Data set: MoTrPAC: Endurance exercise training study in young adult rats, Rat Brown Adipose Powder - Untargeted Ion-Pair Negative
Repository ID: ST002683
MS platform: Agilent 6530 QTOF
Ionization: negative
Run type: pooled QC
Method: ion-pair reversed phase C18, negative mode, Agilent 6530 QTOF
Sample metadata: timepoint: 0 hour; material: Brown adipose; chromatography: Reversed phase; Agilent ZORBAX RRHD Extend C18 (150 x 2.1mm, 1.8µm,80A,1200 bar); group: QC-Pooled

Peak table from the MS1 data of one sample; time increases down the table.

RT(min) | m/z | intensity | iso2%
13.51 | 765.043 | 5.9e3 | -
13.51 | 663.029 | 5.9e3 | -
13.51 | 677.033 | 5.8e3 | -
13.51 | 737.039 | 5.8e3 | 97
13.51 | 711.038 | 5.5e3 | -
13.51 | 707.038 | 5.5e3 | -
13.51 | 729.038 | 5.4e3 | -
13.51 | 689.037 | 5.3e3 | 107
13.51 | 733.042 | 5.3e3 | -
13.51 | 761.044 | 5.3e3 | -
13.51 | 775.045 | 5.2e3 | -
13.51 | 751.040 | 5.1e3 | -
13.51 | 767.045 | 5.1e3 | -
13.51 | 703.039 | 5.1e3 | -
13.51 | 823.048 | 4.7e3 | -
13.51 | 653.036 | 4.5e3 | -
13.51 | 609.024 | 4.5e3 | -
13.51 | 571.015 | 4.5e3 | -
13.51 | 525.013 | 3.9e3 | -
13.51 | 813.049 | 3.8e3 | -
13.51 | 847.056 | 3.6e3 | -
13.51 | 845.056 | 3.3e3 | -
13.51 | 634.034 | 3.1e3 | -
13.51 | 682.037 | 3.0e3 | -
13.51 | 582.025 | 2.7e3 | -
13.51 | 469.004 | 2.6e3 | -
13.51 | 782.048 | 2.4e3 | -
13.51 | 919.064 | 2.2e3 | -
13.51 | 832.060 | 2.2e3 | -
13.52 | 701.032 | 6.5e3 | -
13.52 | 723.039 | 5.6e3 | -
13.52 | 779.046 | 5.2e3 | -
13.52 | 763.040 | 5.1e3 | -
13.52 | 735.043 | 5.0e3 | -
13.52 | 803.047 | 4.8e3 | -
13.52 | 819.054 | 4.1e3 | -
13.52 | 825.050 | 3.8e3 | -
13.52 | 853.063 | 3.3e3 | -
13.52 | 756.048 | 3.1e3 | -
13.52 | 511.014 | 2.6e3 | -
13.52 | 828.060 | 2.1e3 | -
13.54 | 464.302 | 8.5e3 | -
13.54 | 637.024 | 6.2e3 | -
13.54 | 709.036 | 5.7e3 | -
13.54 | 661.035 | 5.3e3 | -
13.54 | 541.011 | 4.4e3 | -
13.54 | 839.051 | 3.8e3 | -
13.54 | 676.043 | 3.2e3 | -
13.54 | 628.033 | 3.2e3 | -
13.54 | 674.039 | 3.1e3 | -
13.54 | 666.033 | 3.0e3 | -
13.54 | 602.030 | 2.7e3 | -
13.54 | 830.058 | 2.3e3 | -
13.56 | 527.297 | 8.4e3 | -
13.56 | 326.123 | 6.6e3 | -
13.56 | 791.044 | 5.5e3 | -
13.56 | 687.034 | 5.2e3 | -
13.56 | 681.028 | 5.2e3 | -
13.56 | 731.042 | 4.9e3 | -
13.56 | 603.023 | 4.6e3 | -
13.56 | 712.040 | 3.6e3 | -
13.56 | 726.048 | 3.2e3 | -
13.56 | 716.048 | 3.1e3 | -
13.56 | 620.029 | 3.0e3 | -
13.57 | 693.034 | 6.2e3 | -
13.57 | 777.041 | 5.0e3 | -
13.57 | 742.046 | 3.5e3 | -
13.57 | 692.044 | 3.3e3 | -
13.57 | 670.036 | 3.2e3 | -
13.57 | 849.059 | 3.2e3 | -
13.57 | 672.042 | 3.1e3 | -
13.57 | 752.050 | 3.1e3 | -
13.57 | 758.050 | 2.9e3 | -
13.57 | 718.051 | 2.7e3 | -
13.57 | 885.066 | 2.7e3 | -
13.57 | 824.057 | 2.3e3 | -
13.57 | 487.007 | 2.2e3 | -
13.57 | 816.053 | 2.2e3 | -
13.59 | 787.046 | 5.4e3 | -
13.59 | 605.022 | 5.2e3 | -
13.59 | 702.049 | 3.6e3 | -
13.59 | 664.037 | 3.5e3 | -
13.59 | 734.047 | 3.3e3 | -
13.59 | 698.044 | 3.2e3 | -
13.59 | 714.038 | 3.1e3 | -
13.59 | 748.050 | 3.0e3 | -
13.59 | 766.054 | 2.8e3 | -
13.59 | 818.057 | 2.7e3 | -
13.59 | 814.056 | 2.5e3 | -
13.59 | 883.069 | 2.3e3 | -
13.59 | 816.057 | 2.3e3 | -
13.61 | 715.038 | 6.3e3 | -
13.61 | 667.027 | 5.6e3 | -
13.61 | 510.130 | 5.3e3 | -
13.61 | 773.044 | 5.3e3 | -
13.61 | 617.087 | 3.9e3 | -
13.61 | 736.049 | 3.6e3 | -
13.61 | 722.044 | 3.5e3 | -
13.61 | 740.046 | 3.5e3 | -
13.61 | 708.042 | 3.4e3 | -
13.61 | 532.112 | 3.1e3 | -
13.61 | 770.055 | 2.9e3 | -
13.61 | 802.055 | 2.8e3 | -
13.61 | 650.026 | 2.7e3 | -
13.61 | 764.049 | 2.5e3 | -
13.62 | 757.042 | 4.7e3 | -
13.62 | 559.010 | 3.0e3 | -
13.62 | 664.354 | 2.9e3 | -
13.62 | 686.035 | 2.9e3 | -
13.62 | 800.056 | 2.6e3 | -
13.62 | 844.055 | 2.3e3 | -
13.64 | 448.173 | 1.0e4 | -
13.64 | 743.039 | 5.2e3 | -
13.64 | 710.042 | 3.5e3 | -
13.64 | 706.046 | 3.2e3 | -
13.64 | 616.026 | 3.1e3 | -
13.64 | 720.039 | 3.0e3 | -
13.64 | 686.047 | 3.0e3 | -
13.64 | 839.063 | 2.8e3 | -
13.64 | 700.041 | 2.7e3 | -
13.64 | 826.045 | 2.6e3 | -
13.64 | 804.054 | 2.5e3 | -
13.64 | 481.000 | 2.2e3 | -
13.66 | 473.268 | 4.1e3 | -
13.66 | 445.200 | 3.8e3 | -
13.66 | 621.018 | 3.3e3 | -
13.66 | 754.051 | 3.2e3 | -
13.66 | 730.039 | 3.2e3 | -
13.66 | 694.039 | 3.2e3 | -
13.66 | 547.010 | 3.1e3 | -
13.66 | 806.057 | 2.8e3 | -
13.66 | 430.291 | 2.5e3 | -
13.67 | 713.032 | 5.8e3 | -
13.67 | 661.025 | 5.0e3 | -
13.67 | 868.064 | 4.1e3 | -
13.67 | 567.013 | 3.7e3 | -
13.67 | 517.009 | 3.5e3 | -
13.67 | 728.040 | 3.4e3 | -
13.67 | 784.050 | 2.8e3 | -
13.67 | 796.053 | 2.6e3 | -
13.67 | 836.059 | 2.3e3 | -
13.69 | 1081.718 | 7.7e3 | -
13.69 | 362.158 | 6.9e3 | -
13.69 | 733.034 | 5.9e3 | -
13.69 | 665.028 | 5.1e3 | -
13.69 | 579.016 | 3.8e3 | -
13.69 | 724.048 | 3.5e3 | -
13.69 | 359.185 | 3.4e3 | -
13.69 | 790.050 | 3.3e3 | -
13.69 | 726.042 | 3.3e3 | -
13.69 | 744.045 | 3.2e3 | -
13.69 | 780.053 | 3.2e3 | -
13.69 | 776.041 | 3.1e3 | -
13.69 | 563.010 | 3.1e3 | -
13.69 | 656.045 | 2.8e3 | -
13.69 | 778.043 | 2.8e3 | -
13.69 | 792.053 | 2.7e3 | -
13.69 | 798.054 | 2.5e3 | -
13.69 | 794.048 | 2.2e3 | -
13.71 | 762.046 | 2.7e3 | -
13.71 | 854.051 | 2.4e3 | -
13.71 | 808.060 | 2.4e3 | -
13.71 | 842.059 | 2.3e3 | -
13.72 | 690.043 | 3.1e3 | -
13.72 | 696.042 | 3.1e3 | -
13.72 | 732.045 | 3.0e3 | -
13.72 | 702.035 | 2.6e3 | -
13.72 | 644.035 | 2.5e3 | -
13.72 | 750.044 | 2.5e3 | -
13.72 | 600.016 | 2.2e3 | -
13.72 | 493.002 | 2.1e3 | -
13.74 | 615.016 | 4.1e3 | -
13.74 | 625.019 | 3.8e3 | -
13.74 | 760.048 | 3.1e3 | -
13.74 | 839.050 | 3.0e3 | -
13.74 | 776.051 | 2.8e3 | -
13.74 | 827.046 | 2.7e3 | -
13.74 | 664.029 | 2.7e3 | -
13.74 | 593.012 | 2.4e3 | -
13.74 | 838.058 | 2.2e3 | -
13.76 | 537.342 | 7.6e3 | -
13.76 | 812.035 | 2.5e3 | -
13.76 | 764.048 | 2.4e3 | -
13.77 | 678.031 | 3.0e3 | -
13.77 | 541.001 | 2.6e3 | -
13.77 | 764.037 | 2.6e3 | -
13.77 | 698.032 | 2.5e3 | -
13.77 | 557.009 | 2.5e3 | -
13.77 | 531.003 | 2.3e3 | -
13.77 | 812.047 | 2.3e3 | -
13.77 | 810.050 | 2.3e3 | -
13.79 | 1019.701 | 9.2e3 | -
13.79 | 838.542 | 7.4e3 | -
13.79 | 515.313 | 4.8e3 | -
13.79 | 525.342 | 4.3e3 | -
13.79 | 685.022 | 3.8e3 | -
13.79 | 621.360 | 3.6e3 | -
13.79 | 796.496 | 3.6e3 | -
13.79 | 141.016 | 3.4e3 | -
13.79 | 782.480 | 3.2e3 | -
13.79 | 712.410 | 2.9e3 | -
13.79 | 819.058 | 2.8e3 | -
13.79 | 603.009 | 2.8e3 | -
13.79 | 445.302 | 2.6e3 | -
13.79 | 680.030 | 2.6e3 | -
13.79 | 62.989 | 2.6e3 | -
13.79 | 834.055 | 2.5e3 | -
13.79 | 766.058 | 2.4e3 | -
13.79 | 818.060 | 2.3e3 | -
13.81 | 255.160 | 5.6e3 | -
13.81 | 231.943 | 5.5e3 | -
13.81 | 645.019 | 3.3e3 | -
13.81 | 696.031 | 3.0e3 | -
13.81 | 752.044 | 2.9e3 | -
13.81 | 682.026 | 2.7e3 | -
13.81 | 786.054 | 2.7e3 | -
13.81 | 639.015 | 2.7e3 | -
13.81 | 676.034 | 2.5e3 | -
13.81 | 788.048 | 2.5e3 | -
13.81 | 794.058 | 2.5e3 | -
13.82 | 323.185 | 3.5e3 | -
13.82 | 750.052 | 3.2e3 | -
13.82 | 760.042 | 2.6e3 | -
13.82 | 575.008 | 2.6e3 | -
13.82 | 802.047 | 2.6e3 | -
13.84 | 964.267 | 5.3e3 | -
13.84 | 662.021 | 2.3e3 | -
13.84 | 688.028 | 2.2e3 | -
13.86 | 826.785 | 1.1e4 | -
13.86 | 498.289 | 9.1e3 | -
13.86 | 496.304 | 6.0e3 | -
13.86 | 988.267 | 3.8e3 | -
13.86 | 734.042 | 2.9e3 | -
13.86 | 822.057 | 2.6e3 | -
13.86 | 809.040 | 2.4e3 | -
13.86 | 700.029 | 2.3e3 | -
13.87 | 761.034 | 2.7e3 | -
13.89 | 486.876 | 1.1e4 | -
13.89 | 287.121 | 1.0e4 | -
13.89 | 514.361 | 4.1e3 | -
13.89 | 407.278 | 4.0e3 | -
13.89 | 581.011 | 2.8e3 | -
13.91 | 653.015 | 3.5e3 | -
13.91 | 492.257 | 3.2e3 | -
13.91 | 280.159 | 3.0e3 | -
13.91 | 661.018 | 3.0e3 | -
13.91 | 627.012 | 2.9e3 | -
13.91 | 804.054 | 2.7e3 | -
13.92 | 475.283 | 6.5e3 | -
13.92 | 426.261 | 4.4e3 | -
13.92 | 643.017 | 2.4e3 | -
13.92 | 830.061 | 2.3e3 | -
13.94 | 1038.019 | 3.5e3 | -
13.94 | 635.009 | 2.6e3 | -
13.94 | 772.047 | 2.2e3 | -
13.94 | 773.036 | 2.2e3 | -
13.96 | 499.286 | 1.1e4 | -
13.96 | 830.143 | 2.6e3 | -
13.96 | 743.029 | 2.3e3 | -
13.97 | 468.257 | 5.0e3 | -
13.97 | 473.220 | 3.4e3 | -
13.97 | 583.264 | 3.0e3 | -
13.97 | 484.275 | 2.9e3 | -
13.97 | 1193.057 | 2.8e3 | -
13.97 | 1157.052 | 2.6e3 | -
13.99 | 920.240 | 4.8e3 | -
13.99 | 467.286 | 3.0e3 | -
13.99 | 389.308 | 2.9e3 | -
13.99 | 572.309 | 2.5e3 | -
14.01 | 996.739 | 9.4e3 | -
14.01 | 1166.692 | 7.0e3 | -
14.01 | 1197.058 | 2.5e3 | -
14.01 | 1121.058 | 2.5e3 | -
14.01 | 1119.054 | 2.4e3 | -
14.01 | 1179.058 | 2.3e3 | -
14.01 | 401.337 | 2.3e3 | -
14.01 | 1093.047 | 2.2e3 | -
14.01 | 1045.040 | 2.2e3 | -
14.04 | 868.035 | 3.9e3 | -
14.06 | 1169.053 | 2.8e3 | -
14.06 | 1081.041 | 2.5e3 | -
14.07 | 1039.004 | 2.6e3 | -
14.07 | 834.019 | 2.5e3 | -
14.07 | 991.003 | 2.4e3 | -
14.07 | 1163.020 | 2.4e3 | -
14.09 | 401.885 | 1.1e4 | -
14.09 | 911.733 | 9.9e3 | -
14.09 | 953.004 | 4.8e3 | -
14.09 | 467.272 | 3.3e3 | -
14.09 | 497.149 | 3.2e3 | -
14.09 | 1125.021 | 3.0e3 | -
14.09 | 1173.019 | 2.7e3 | -
14.09 | 825.995 | 2.5e3 | -
14.09 | 391.276 | 2.5e3 | -
14.09 | 1087.009 | 2.4e3 | -
14.09 | 1027.011 | 2.2e3 | -
14.11 | 980.988 | 3.0e3 | -
14.11 | 1133.016 | 2.6e3 | -
14.12 | 1129.010 | 3.3e3 | -
14.12 | 534.240 | 3.1e3 | -
14.12 | 472.240 | 3.0e3 | -
14.12 | 1077.009 | 2.7e3 | -
14.12 | 1053.012 | 2.6e3 | -
14.14 | 1189.016 | 3.5e3 | -
14.14 | 1179.006 | 3.4e3 | -
14.14 | 1185.015 | 3.1e3 | -
14.14 | 1193.004 | 3.0e3 | -
14.14 | 467.266 | 3.0e3 | -
14.14 | 1073.012 | 2.9e3 | -
14.14 | 1044.996 | 2.9e3 | -
14.14 | 1018.014 | 2.5e3 | -
14.14 | 512.281 | 2.2e3 | -
14.16 | 484.255 | 4.6e3 | -
14.16 | 1115.001 | 3.4e3 | -
14.16 | 1113.002 | 3.3e3 | -
14.16 | 1058.991 | 3.3e3 | -
14.16 | 1158.998 | 3.2e3 | -
14.16 | 1086.994 | 2.9e3 | -
14.16 | 1101.012 | 2.7e3 | -
14.17 | 1120.995 | 3.3e3 | -
14.17 | 1188.997 | 3.2e3 | -
14.17 | 1006.990 | 2.8e3 | -
14.17 | 996.992 | 2.3e3 | -
14.19 | 316.907 | 6.1e3 | -
14.19 | 1175.020 | 3.8e3 | -
14.19 | 544.261 | 3.4e3 | -
14.19 | 1050.992 | 3.3e3 | -
14.19 | 1126.999 | 3.3e3 | -
14.19 | 1131.000 | 3.1e3 | -
14.19 | 1140.997 | 3.0e3 | -
14.19 | 1084.999 | 3.0e3 | -
14.19 | 1156.020 | 2.9e3 | -
14.19 | 1012.987 | 2.8e3 | -
14.19 | 1052.992 | 2.8e3 | -
14.19 | 1162.021 | 2.7e3 | -
14.19 | 1064.990 | 2.6e3 | -
14.19 | 1028.990 | 2.5e3 | -
14.19 | 1152.025 | 2.5e3 | -
14.19 | 1009.004 | 2.5e3 | -
14.19 | 1004.005 | 2.1e3 | -
14.21 | 1016.253 | 4.7e3 | -
14.21 | 983.964 | 4.0e3 | -
14.21 | 1157.000 | 3.6e3 | -
14.21 | 1090.997 | 3.6e3 | -
14.21 | 1139.007 | 3.5e3 | -
14.21 | 1104.996 | 3.5e3 | -
14.21 | 1169.006 | 3.4e3 | -
14.21 | 1096.997 | 3.2e3 | -
14.21 | 1102.993 | 3.2e3 | -
14.21 | 1177.001 | 3.2e3 | -
14.21 | 1145.007 | 3.1e3 | -
14.21 | 1181.003 | 3.1e3 | -
14.21 | 1066.991 | 3.1e3 | -
14.21 | 1082.995 | 2.9e3 | -
14.21 | 1094.997 | 2.7e3 | -
14.21 | 1014.993 | 2.7e3 | -
14.21 | 402.281 | 2.4e3 | -
14.21 | 988.998 | 2.3e3 | -
14.21 | 978.007 | 2.3e3 | -
14.22 | 564.269 | 1.1e4 | -
14.22 | 553.277 | 5.2e3 | -
14.22 | 694.925 | 3.9e3 | -
14.22 | 1124.993 | 3.5e3 | -
14.22 | 1132.995 | 3.4e3 | -
14.22 | 1116.997 | 3.4e3 | -
14.22 | 1164.999 | 3.2e3 | -
14.22 | 1154.999 | 3.2e3 | -
14.22 | 1054.996 | 3.0e3 | -
14.22 | 1069.003 | 2.9e3 | -
14.22 | 1080.992 | 2.7e3 | -
14.22 | 1076.993 | 2.7e3 | -
14.22 | 1032.994 | 2.6e3 | -
14.22 | 1078.015 | 2.5e3 | -
14.22 | 1024.990 | 2.5e3 | -
14.22 | 1104.016 | 2.4e3 | -
14.22 | 1030.995 | 2.4e3 | -
14.22 | 974.989 | 2.2e3 | -
14.22 | 586.251 | 2.2e3 | -
14.24 | 996.695 | 1.0e4 | -
14.24 | 1081.668 | 9.0e3 | -
14.24 | 283.124 | 4.5e3 | -
14.24 | 1151.000 | 3.4e3 | -
14.24 | 1162.011 | 3.3e3 | -
14.24 | 1094.991 | 3.2e3 | -
14.24 | 1062.992 | 2.9e3 | -
14.24 | 1004.990 | 2.6e3 | -
14.24 | 977.991 | 2.6e3 | -
14.24 | 415.335 | 2.5e3 | -
14.24 | 1010.992 | 2.5e3 | -
14.24 | 992.992 | 2.4e3 | -
14.24 | 1016.994 | 2.2e3 | -
14.24 | 1000.988 | 2.2e3 | -
14.26 | 1166.642 | 8.3e3 | -
14.26 | 952.995 | 5.7e3 | 38
14.26 | 231.934 | 5.4e3 | -
14.26 | 1112.022 | 3.3e3 | -
14.26 | 1134.998 | 3.3e3 | -
14.26 | 1092.988 | 2.8e3 | -
14.26 | 1020.990 | 2.7e3 | -
14.26 | 1046.998 | 2.6e3 | -
